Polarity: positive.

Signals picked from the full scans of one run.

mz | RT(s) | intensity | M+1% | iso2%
117.089 | 214 | 1.4e1 | - | -
457.118 | 215 | 2.7e1 | - | -
233.986 | 215 | 2.0e1 | - | -
145.940 | 215 | 1.4e1 | - | -
111.020 | 215 | 3.5e1 | - | -
145.933 | 215 | 1.2e1 | - | -
295.128 | 216 | 3.9e1 | - | -
349.184 | 216 | 3.9e1 | - | -
245.186 | 216 | 1.7e1 | - | -
327.206 | 217 | 2.7e1 | - | -
634.067 | 217 | 4.8e1 | - | -
680.076 | 217 | 3.5e1 | - | -
338.546 | 217 | 2.8e1 | - | -
619.102 | 218 | 2.5e1 | - | -
1184.287 | 218 | 2.0e1 | - | -
581.862 | 218 | 1.4e1 | - | -
440.195 | 218 | 1.4e1 | - | -
169.980 | 220 | 1.1e1 | - | -
102.013 | 220 | 1.0e1 | - | -
727.210 | 220 | 3.6e1 | - | -
349.261 | 220 | 3.5e1 | - | -
495.297 | 220 | 3.0e1 | - | -
178.053 | 220 | 1.4e1 | - | -
110.020 | 220 | 1.3e1 | - | -
295.171 | 221 | 3.9e1 | - | -
467.122 | 222 | 3.8e1 | - | -
449.106 | 222 | 3.7e1 | - | -
111.018 | 222 | 3.3e1 | - | -
728.213 | 222 | 1.9e1 | - | -
154.998 | 222 | 1.5e1 | - | -
114.973 | 222 | 1.1e1 | - | -
145.933 | 222 | 1.7e1 | - | -
147.047 | 223 | 3.9e1 | - | -
243.048 | 224 | 4.2e1 | - | -
773.224 | 224 | 2.1e1 | - | -
159.966 | 224 | 1.1e1 | - | -
743.205 | 224 | 5.0e1 | - | -
112.018 | 224 | 1.3e1 | - | -
437.206 | 225 | 3.5e1 | - | -
143.956 | 225 | 1.5e1 | - | -
111.987 | 226 | 1.6e1 | - | -
186.960 | 227 | 3.1e1 | - | -
111.981 | 227 | 2.0e1 | - | -
600.112 | 228 | 2.5e1 | - | -
610.105 | 229 | 2.7e1 | - | -
924.625 | 229 | 2.6e1 | 85 | -
598.161 | 229 | 2.3e1 | - | -
724.076 | 229 | 2.2e1 | - | -
1212.201 | 229 | 1.9e1 | - | -
1186.266 | 229 | 1.2e1 | - | -
338.548 | 229 | 4.7e1 | - | -
293.114 | 229 | 4.6e1 | - | -
675.088 | 229 | 3.3e1 | - | -
607.102 | 229 | 2.5e1 | - | -
547.580 | 229 | 1.2e1 | - | -
601.114 | 230 | 2.1e1 | - | -
732.023 | 230 | 1.5e1 | - | -
339.545 | 230 | 1.4e1 | - | -
633.057 | 230 | 1.2e1 | - | -
635.572 | 230 | 1.3e1 | - | -
139.992 | 231 | 1.1e1 | - | -
159.967 | 231 | 1.3e1 | - | -
473.258 | 232 | 9.9e0 | - | -
318.034 | 232 | 2.4e1 | - | -
680.077 | 233 | 3.6e1 | - | -
619.107 | 233 | 2.8e1 | - | -
115.965 | 233 | 1.2e1 | - | -
1163.283 | 233 | 1.9e1 | - | -
602.107 | 233 | 1.4e1 | - | -
600.115 | 234 | 4.4e1 | - | -
1199.239 | 234 | 4.2e1 | - | -
1168.285 | 234 | 1.9e1 | - | -
1182.215 | 234 | 4.7e1 | - | -
592.114 | 234 | 4.7e1 | - | -
618.065 | 234 | 4.1e1 | - | -
591.603 | 234 | 2.5e1 | - | -
1765.397 | 234 | 1.0e1 | - | -
172.001 | 234 | 1.0e1 | - | -
145.932 | 235 | 1.1e1 | - | -
186.957 | 235 | 2.6e1 | - | -
310.037 | 235 | 1.9e1 | - | -
149.024 | 235 | 1.1e1 | - | -
723.099 | 236 | 3.8e1 | - | -
1228.226 | 236 | 2.4e1 | 66 | -
112.016 | 236 | 1.3e1 | - | -
143.959 | 236 | 1.2e1 | - | -
115.963 | 236 | 1.3e1 | - | -
155.000 | 236 | 1.1e1 | - | -
1221.308 | 237 | 5.1e1 | - | -
613.605 | 237 | 3.7e1 | - | -
545.037 | 237 | 2.7e1 | - | -
1243.297 | 237 | 2.6e1 | - | -
663.068 | 237 | 2.2e1 | - | -
650.114 | 237 | 1.3e1 | - | -
668.082 | 237 | 1.3e1 | - | -
333.040 | 237 | 2.5e1 | - | -
447.097 | 237 | 2.1e1 | - | -
664.562 | 237 | 1.8e1 | - | -
645.156 | 237 | 1.3e1 | - | -
145.936 | 238 | 1.3e1 | - | -
